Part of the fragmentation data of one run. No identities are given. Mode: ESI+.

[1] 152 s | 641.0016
637.979 5
622.023 7
619.960 6
604.032 6
603.036 14
602.025 100
582.014 14
562.014 11
542.010 5
540.007 9
518.003 6
455.982 10
393.966 8
337.198 6
309.952 6
299.990 4
290.926 4
290.006 5
269.931 6

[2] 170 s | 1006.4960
1006.494 43
809.872 9
809.376 18
808.877 14
732.346 8
731.853 9
564.281 9
563.277 22
549.299 10
464.213 31
418.208 10
409.195 15
400.194 21
395.228 32
368.235 7
367.234 26
264.143 10
263.139 100
252.135 12
155.080 16
143.121 10
110.071 27

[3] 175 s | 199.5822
198.030 12
197.076 12
196.078 36
184.018 42
183.027 67
178.065 31
177.056 36
166.079 51
165.072 40
164.048 21
159.027 13
146.959 22
139.053 51
128.950 18
114.111 22
113.109 100
98.085 12

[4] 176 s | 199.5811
196.075 31
187.020 21
185.021 15
184.027 62
183.025 100
178.059 26
177.057 84
174.973 13
171.024 16
169.066 21
166.077 15
166.063 16
165.069 41
164.049 16
153.957 16
140.056 30
139.054 49
125.965 15
114.105 14
113.108 92
84.085 24

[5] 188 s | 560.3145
560.317 29
558.383 100
558.245 9
558.207 7
245.046 6
221.137 13
189.041 7
177.115 8
164.124 6
134.087 7
133.086 9

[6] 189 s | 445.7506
445.747 45
400.348 6
399.345 20
398.341 100
380.320 5
372.716 4

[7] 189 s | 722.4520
722.445 100
622.032 5
370.818 2

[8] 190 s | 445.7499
445.748 27
431.331 11
430.331 100
399.346 20
398.340 69
273.222 4
161.131 4
128.071 6
100.078 4
98.094 5

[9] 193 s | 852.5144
852.509 100
850.495 7

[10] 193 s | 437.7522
437.749 33
436.216 20
399.344 91
398.339 100
357.232 30
339.226 38
321.030 21
255.081 20
233.073 19
213.051 19
203.107 21
186.104 20
164.073 22
159.117 21
98.094 43

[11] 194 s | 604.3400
604.337 100
602.331 4
601.826 6
601.320 4
525.282 3
490.555 2
456.212 3
398.340 2
381.220 3
339.216 7
337.198 4
323.147 3
287.142 2
277.099 3
221.139 8
210.120 3
196.051 2
181.050 2
178.117 3
177.110 13
133.085 13
89.060 4

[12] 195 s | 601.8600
507.273 10
452.534 12
398.342 11
391.192 15
339.220 24
337.202 25
321.209 16
287.145 11
277.090 16
267.105 16
251.095 12
228.064 10
221.138 27
215.063 13
199.089 12
188.108 20
177.113 71
166.052 10
144.076 12
134.090 10
133.085 100
89.061 18

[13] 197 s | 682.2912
623.214 5
222.084 13
221.081 100
207.065 32
179.069 12
177.054 5
147.045 10

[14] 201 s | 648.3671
648.362 100
646.344 1
645.855 3
645.350 4
639.365 1
602.036 1
481.257 1
283.177 3
277.099 2
265.165 1
221.139 4
199.093 1
193.062 1
188.102 1
177.113 8
166.089 3
137.025 1
134.093 2
133.086 10
131.066 1
89.058 2

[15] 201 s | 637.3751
602.025 22
569.322 5
567.299 7
525.295 6
463.247 10
455.974 7
419.220 9
381.168 10
347.167 6
337.206 6
305.158 6
287.142 8
283.172 13
221.139 24
188.104 5
178.116 12
177.112 52
175.095 8
135.088 5
133.085 100
89.057 18
87.043 5

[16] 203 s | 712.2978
712.294 5
252.096 13
251.091 100
207.063 17
179.069 11
147.042 6

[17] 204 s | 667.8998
657.357 10
622.034 49
613.331 16
602.020 20
595.336 10
540.004 10
507.281 13
481.264 10
391.196 9
283.177 10
265.165 9
243.117 9
221.135 38
210.115 10
188.103 20
178.110 12
177.110 78
175.102 10
144.080 10
135.089 12
133.086 100
89.057 15

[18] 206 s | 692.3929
692.389 100
690.384 2
689.884 3
689.380 4
657.367 1
622.028 1
603.027 1
602.021 3
582.012 1
569.316 1
540.000 2
507.274 1
375.206 1
283.179 1
221.141 2
210.111 1
188.102 2
177.112 6
166.091 2
144.077 4
133.085 5
89.060 1

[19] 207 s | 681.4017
611.320 5
602.022 4
525.272 5
523.279 6
507.275 6
481.261 5
437.235 6
331.169 7
309.187 7
287.144 6
283.175 23
243.123 6
221.137 24
199.092 5
178.114 13
177.112 66
144.078 16
134.089 6
133.085 100
131.072 5
117.090 7
89.061 20

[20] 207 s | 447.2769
432.333 4
431.331 25
430.330 100
177.112 5
161.132 4
133.085 11
128.070 21
102.069 4

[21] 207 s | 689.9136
687.380 16
657.338 13
651.000 11
622.028 33
613.346 11
602.021 45
540.006 28
519.996 16
477.981 14
435.224 13
309.188 13
287.145 15
283.177 28
221.139 21
210.114 10
188.106 15
177.112 100
144.078 27
134.091 19
133.083 66
131.070 13
89.060 19

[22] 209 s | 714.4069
714.400 100
712.891 1
712.396 4
711.892 3
711.397 3
701.393 1
699.365 1
622.030 1
611.329 1
437.231 1
303.143 1
283.171 1
251.091 1
221.137 2
207.063 1
188.101 1
177.112 7
166.091 2
144.077 3
133.086 8
89.061 2

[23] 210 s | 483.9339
483.936 52
482.255 50
481.931 37
435.196 19
409.173 35
393.206 20
347.134 35
321.122 18
277.097 47
251.081 100
240.104 24
233.071 61
221.138 38
218.098 20
207.051 50
189.045 23
178.113 26
177.113 46
163.030 19
145.016 30
133.087 70
89.060 22

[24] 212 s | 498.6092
498.604 100
496.929 66
496.604 57
481.251 23
365.154 19
321.121 39
283.173 17
277.095 66
251.081 78
240.111 19
233.067 54
218.098 29
207.055 96
199.092 25
189.043 18
188.102 20
182.059 20
177.112 88
160.047 18
138.034 20
133.086 81
89.061 36

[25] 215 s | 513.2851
513.282 100
511.610 52
511.276 36
437.228 10
277.095 41
251.079 36
240.112 19
233.070 29
221.141 18
218.099 17
207.053 34
196.086 20
189.045 11
188.104 17
177.110 41
174.072 13
144.079 16
133.084 53
89.059 23

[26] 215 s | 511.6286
453.203 22
435.212 17
409.174 22
277.095 68
271.132 17
262.121 18
251.077 82
233.068 35
221.138 28
218.099 26
207.055 33
199.094 29
196.086 28
189.046 22
188.103 18
182.059 17
181.039 21
177.112 100
174.073 21
144.077 29
133.086 72
89.058 18

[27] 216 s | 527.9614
527.956 100
526.287 40
525.950 45
525.294 5
435.219 4
331.177 5
277.096 14
251.080 10
233.065 4
221.136 7
218.097 6
207.052 9
188.104 9
177.111 24
166.090 12
160.048 5
144.079 10
133.086 20
89.061 5

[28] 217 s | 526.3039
321.128 15
277.095 34
262.126 19
251.081 49
240.114 24
233.070 26
221.137 32
218.097 15
207.054 20
196.088 17
188.102 27
177.112 86
174.072 20
166.091 30
160.047 19
144.077 36
133.086 100

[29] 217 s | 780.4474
780.443 100
777.938 4
745.412 2
701.391 3
683.407 3
666.252 2
624.032 3
622.028 5
595.093 3
405.082 3
375.211 5
287.141 4
283.173 6
221.138 7
217.127 2
188.100 5
177.111 17
173.079 3
166.090 4
144.079 4
133.084 18
89.059 13

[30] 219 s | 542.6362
542.633 100
540.964 40
540.628 42
525.284 4
277.094 9
251.080 10
233.072 6
221.137 8
218.096 6
210.117 5
207.053 9
199.092 5
196.084 5
188.103 10
177.112 20
166.088 7
144.077 13
133.086 26
89.061 8

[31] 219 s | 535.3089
525.292 11
523.276 8
481.258 10
437.224 8
435.217 9
287.145 7
277.098 10
251.079 11
221.138 21
199.095 12
196.086 7
188.100 12
178.117 7
177.111 71
174.073 9
166.088 11
152.060 8
144.077 20
134.087 9
133.086 100
131.069 7
89.062 24

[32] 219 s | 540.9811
525.283 25
419.227 16
283.176 24
277.096 42
251.080 59
240.112 19
233.066 27
221.138 31
218.098 21
207.055 35
196.085 17
188.105 31
177.112 92
166.093 26
148.037 16
144.077 47
138.033 20
133.087 100
89.062 29

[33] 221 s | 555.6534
277.096 27
262.120 15
251.080 25
232.130 15
221.136 30
210.116 20
207.052 17
199.094 16
196.087 20
188.105 27
177.113 81
166.092 42
144.077 50
138.033 16
133.085 100
89.061 26

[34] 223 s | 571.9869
571.984 100
570.313 27
569.978 26
331.171 3
283.176 3
277.094 4
251.079 3
240.110 3
232.130 3
221.139 5
210.116 3
207.054 3
199.095 3
188.102 8
177.111 16
166.088 6
144.076 10
133.086 16
89.058 4

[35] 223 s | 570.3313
525.292 14
375.201 17
283.172 16
277.096 20
251.080 14
240.111 14
232.131 19
221.138 24
210.116 25
207.053 19
188.102 35
182.058 17
177.113 86
174.071 17
166.090 57
144.078 64
133.085 100

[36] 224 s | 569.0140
551.308 7
525.285 11
481.266 9
479.247 7
437.235 7
435.215 7
393.204 10
283.175 15
277.093 10
251.084 14
221.136 18
218.098 13
207.054 9
199.096 7
188.102 18
177.113 55
174.075 10
166.087 16
144.079 20
138.034 7
133.086 100
89.061 16

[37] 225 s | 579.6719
569.318 10
525.291 14
481.259 12
463.248 10
393.212 12
331.170 14
283.177 18
271.061 20
221.138 29
210.117 12
199.096 13
196.086 10
188.102 35
178.115 11
177.111 100
174.071 10
166.089 17
152.057 10
144.077 40
133.086 95
131.069 11
89.060 21

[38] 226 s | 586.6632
586.659 100
584.991 19
584.653 29
569.318 6
558.016 14
283.173 7
254.143 6
251.078 9
243.122 4
233.071 4
221.139 10
188.101 14
182.058 5
177.112 30
174.075 4
166.089 11
163.028 4
144.077 15
138.033 4
134.091 5
133.086 31
89.061 6

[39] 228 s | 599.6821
569.314 14
419.219 15
337.197 11
331.174 13
283.173 12
277.095 11
251.083 20
232.125 12
221.138 39
210.119 16
188.103 42
177.112 100
175.092 12
166.091 34
147.039 12
144.078 36
133.085 70
89.061 23

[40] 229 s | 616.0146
616.009 100
614.341 32
614.005 18
595.339 11
331.183 13
309.185 10
277.096 9
254.138 12
251.074 10
240.114 10
232.128 14
221.136 28
210.119 13
199.094 11
197.106 8
188.106 20
177.110 41
175.098 11
166.088 9
144.077 14
133.086 44
89.061 14

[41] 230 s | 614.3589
526.291 9
523.276 9
481.265 10
375.207 11
309.188 9
283.176 13
277.096 11
251.082 15
232.131 10
221.138 43
210.116 13
207.054 8
196.079 8
188.104 19
177.112 62
174.068 9
166.091 9
146.099 9
144.076 24
133.085 100
131.069 9
89.058 19

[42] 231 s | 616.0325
613.341 14
611.318 7
525.284 7
481.270 11
437.237 11
393.202 10
375.194 7
349.192 9
339.209 12
309.194 8
283.177 10
221.137 8
199.094 8
190.123 6
177.111 56
146.091 10
134.089 8
133.085 100
131.070 9
124.083 6
117.092 9
89.061 9

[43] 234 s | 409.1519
377.134 18
339.218 31
334.085 61
303.090 14
294.087 37
261.053 13
260.048 29
248.047 24
240.061 18
238.064 48
222.045 19
220.051 76
208.059 81
208.034 31
206.036 100
202.085 15
178.044 24
176.032 29
170.058 44
165.011 33
142.066 21
137.013 15

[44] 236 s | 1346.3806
785.325 6
532.193 7
366.138 12
316.114 7
293.108 10
292.103 47
288.115 8
275.092 19
274.092 100
217.081 15
215.053 7
204.085 64
201.123 6
197.047 12
187.081 8
186.075 62
179.032 6
172.066 6
167.034 12
144.065 27
138.054 22
126.056 20

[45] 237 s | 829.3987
829.401 21
723.340 10
540.179 5
474.205 7
429.187 5
357.193 7
356.198 18
338.188 18
329.154 4
311.192 5
310.189 15
300.151 5
293.128 9
265.136 5
251.157 22
250.156 100
250.109 4
213.085 11
209.080 5
146.061 6
120.073 7
85.031 5

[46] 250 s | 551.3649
548.055 4
428.286 7
427.277 26
426.273 100
425.263 8
303.197 5
302.192 5
301.190 72
300.185 29
299.178 7
166.088 5
133.106 4
115.962 7

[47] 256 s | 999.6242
481.302 35
456.322 15
455.318 30
453.299 20
438.312 28
437.307 100
435.289 26
419.291 27
409.310 21
393.315 14
391.299 31
247.168 13
235.134 44
205.155 13
203.181 17
201.163 31
199.147 13
191.179 18
189.162 19
187.149 44
175.151 16
161.133 15

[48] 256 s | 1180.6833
499.304 14
482.294 17
481.295 53
471.306 20
456.318 37
455.317 100
454.305 25
453.298 53
451.282 19
438.307 49
437.306 92
436.297 15
435.286 21
419.299 24
409.309 44
392.310 15
391.296 42
249.150 18
247.169 29
201.163 33
191.141 18
187.147 32

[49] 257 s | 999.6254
482.301 18
481.294 39
455.316 45
453.298 33
438.306 33
437.305 100
435.289 22
419.295 31
409.310 33
391.296 47
247.170 20
235.132 48
203.178 28
201.164 62
199.147 30
191.183 17
191.145 30
189.163 29
187.147 71
175.142 24
173.130 23
161.131 25

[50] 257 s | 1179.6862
499.304 21
482.302 23
481.297 50
471.309 39
456.319 20
455.316 93
454.304 26
453.300 40
451.286 20
438.310 32
437.302 100
436.288 15
435.289 30
423.287 15
419.296 31
409.308 45
407.295 15
391.301 43
203.178 15
201.162 51
199.149 17
187.148 25

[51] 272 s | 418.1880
290.129 8
289.130 55
245.097 13
244.095 100
130.066 43

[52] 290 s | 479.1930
446.157 6
422.155 8
404.196 11
402.185 4
378.123 6
376.145 7
314.167 13
300.152 39
282.142 10
272.155 35
271.147 5
270.139 29
258.140 100
257.133 7
256.122 10
230.106 6
217.099 5
203.100 6
189.080 6

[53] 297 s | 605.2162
605.219 5
482.127 4
481.132 39
480.128 100
479.123 4
355.191 4
339.220 5
337.205 8
315.050 21
250.180 6
126.093 5

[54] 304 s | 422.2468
296.148 7
295.144 19
293.185 7
287.036 5
286.028 6
275.172 5
260.032 4
258.029 5
233.169 4
180.100 34
168.103 39
150.091 9
131.067 14
130.065 100
126.090 8
108.078 7

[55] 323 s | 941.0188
646.363 4
494.289 7
488.268 5
463.215 4
357.213 4
316.152 5
311.174 4
300.152 4
298.141 6
268.170 4
244.109 4
242.184 10
209.091 20
188.110 12
187.108 100
177.084 5
129.102 18
102.058 4

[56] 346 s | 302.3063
284.292 99
263.909 38
259.284 40
258.294 32
240.276 71
226.918 28
106.085 100
105.074 31
102.090 33
88.080 41

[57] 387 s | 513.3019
493.314 6
492.301 7
476.313 15
457.231 100
447.178 12
417.179 5
413.211 5
370.202 5
311.256 40
311.190 7
296.951 5
240.101 9
216.966 4
198.970 4
187.151 5
186.076 5
184.073 30
146.980 17
145.102 5
144.079 7
121.104 12
104.108 43

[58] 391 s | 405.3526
387.346 19
371.313 21
370.309 100
369.325 9
339.217 32
337.204 9
328.258 6
321.201 6
319.192 10
292.851 6
241.071 7
184.070 11
162.090 7
161.129 10
149.011 8
147.079 6
145.101 7
138.092 7
122.060 7
107.089 7
94.067 6
91.052 7

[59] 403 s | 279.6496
257.104 8
240.102 14
228.977 12
216.978 24
210.975 5
198.966 19
190.962 45
184.073 100
181.025 9
180.959 7
172.952 18
165.005 8
162.947 8
154.941 25
136.931 27
131.002 5
128.987 6
125.000 37
118.921 7
112.990 11
104.107 6
98.984 9

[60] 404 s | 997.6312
542.322 4
521.342 10
520.339 33
185.076 6
184.073 100

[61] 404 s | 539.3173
483.247 59
455.189 5
359.259 6
346.008 4
338.278 12
337.272 72
337.201 7
322.962 4
263.236 7
240.100 13
184.077 11
181.025 10
161.133 9
146.982 100
104.108 11
86.100 6

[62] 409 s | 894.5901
504.293 8
503.296 24
502.292 97
500.300 5
497.194 5
485.291 9
484.282 37
481.228 5
441.251 6
435.261 6
394.270 5
362.276 31
361.272 100
331.281 6
330.281 18
287.236 16
269.223 5
216.061 8
203.182 9
184.076 7
173.022 7
104.107 7

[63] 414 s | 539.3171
502.328 11
484.250 7
483.248 100
473.198 11
337.273 20
337.205 9
240.098 4
184.073 9
146.982 19
104.107 41

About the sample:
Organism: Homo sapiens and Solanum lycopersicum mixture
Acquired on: maXis
Study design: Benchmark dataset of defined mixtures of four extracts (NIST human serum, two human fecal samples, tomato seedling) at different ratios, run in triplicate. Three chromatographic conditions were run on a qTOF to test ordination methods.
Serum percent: 75
Extract: 70/30 methanol/water, SPE Oasis HLB
Material: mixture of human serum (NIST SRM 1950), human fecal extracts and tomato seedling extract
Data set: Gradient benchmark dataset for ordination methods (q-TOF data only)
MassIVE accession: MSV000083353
